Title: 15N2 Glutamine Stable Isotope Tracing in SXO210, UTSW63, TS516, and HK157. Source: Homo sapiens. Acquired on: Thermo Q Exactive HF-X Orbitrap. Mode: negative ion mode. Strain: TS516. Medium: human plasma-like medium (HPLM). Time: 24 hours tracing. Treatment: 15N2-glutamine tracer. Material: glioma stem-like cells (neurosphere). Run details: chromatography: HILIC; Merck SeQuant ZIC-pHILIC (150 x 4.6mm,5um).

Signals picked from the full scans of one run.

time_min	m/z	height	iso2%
4.85	296.100	4.5e4	-
4.85	139.051	4.0e4	-
4.87	166.054	7.9e5	-
4.87	135.031	6.9e5	-
4.87	236.105	3.5e4	-
4.89	168.050	4.1e4	-
4.91	110.975	1.8e5	-
4.91	229.111	7.3e4	-
4.91	84.951	7.3e4	-
4.91	385.110	6.8e4	-
4.91	326.851	5.6e4	-
4.91	212.079	4.5e4	-
4.93	82.954	2.1e5	-
4.93	157.013	1.5e5	-
4.93	100.022	1.3e5	-
4.93	220.008	1.1e5	-
4.93	214.939	1.0e5	-
4.93	144.012	8.0e4	-
4.93	172.987	6.7e4	-
4.93	217.034	6.0e4	-
4.93	192.989	4.8e4	-
4.93	166.015	3.7e4	-
4.93	167.931	3.6e4	-
4.93	144.066	3.5e4	-
4.95	136.999	5.2e5	-
4.95	168.949	1.5e5	-
4.95	132.946	4.8e4	-
4.95	254.990	4.4e4	-
4.95	101.042	4.1e4	-
4.95	92.025	3.7e4	-
4.95	88.048	3.5e4	-
4.97	168.993	7.9e4	-
4.97	384.986	6.9e4	-
4.97	310.877	3.9e4	-
4.99	178.934	5.4e4	-
4.99	182.988	5.1e4	-
4.99	179.014	4.0e4	-
5.01	220.990	4.8e4	-
5.01	94.964	4.1e4	-
5.01	278.903	3.9e4	-
5.01	211.965	3.8e4	-
5.03	85.004	7.3e4	-
5.03	191.082	4.3e4	-
5.05	128.010	4.1e5	-
5.07	260.879	1.1e5	-
5.07	342.882	8.8e4	-
5.07	140.986	8.7e4	-
5.07	141.048	8.5e4	-
5.07	118.969	7.5e4	-
5.07	228.985	6.5e4	-
5.07	229.113	6.1e4	-
5.07	100.985	5.9e4	-
5.07	73.041	4.1e4	-
5.07	101.080	3.9e4	-
5.07	408.854	3.5e4	-
5.09	116.972	2.3e5	-
5.09	169.030	1.2e5	-
5.09	326.908	7.9e4	-
5.09	149.994	7.3e4	-
5.09	384.834	5.9e4	-
5.11	103.040	3.5e5	-
5.11	270.942	9.7e4	-
5.11	385.111	6.3e4	-
5.11	222.936	5.6e4	-
5.11	229.042	5.3e4	-
5.11	185.082	3.5e4	-
5.13	220.887	2.4e5	-
5.13	115.040	2.4e5	-
5.13	230.045	1.3e5	-
5.13	122.022	7.7e4	-
5.13	114.980	5.4e4	-
5.13	228.932	5.2e4	-
5.13	222.885	4.8e4	-
5.13	358.856	4.6e4	-
5.13	194.939	4.3e4	-
5.15	270.935	1.0e5	-
5.15	276.853	4.3e4	-
5.17	229.041	6.4e4	-
5.19	204.970	2.3e5	-
5.19	286.916	2.0e5	-
5.19	118.918	5.3e4	-
5.23	136.999	5.2e5	-
5.25	169.011	7.8e4	-
5.25	206.967	5.8e4	-
5.25	190.993	5.3e4	-
5.26	172.098	2.9e5	-
5.26	137.996	6.5e4	-
5.26	262.060	6.1e4	-
5.26	168.994	4.6e4	-
5.26	167.057	4.4e4	-
5.28	286.104	1.6e5	-
5.28	93.046	9.0e4	-
5.28	248.057	6.9e4	-
5.28	324.060	4.1e4	-
5.28	113.061	3.5e4	-
5.30	308.086	6.2e4	-
5.30	87.010	5.6e4	-
5.32	166.054	6.7e5	-
5.32	140.985	1.4e5	-
5.32	228.983	7.9e4	-
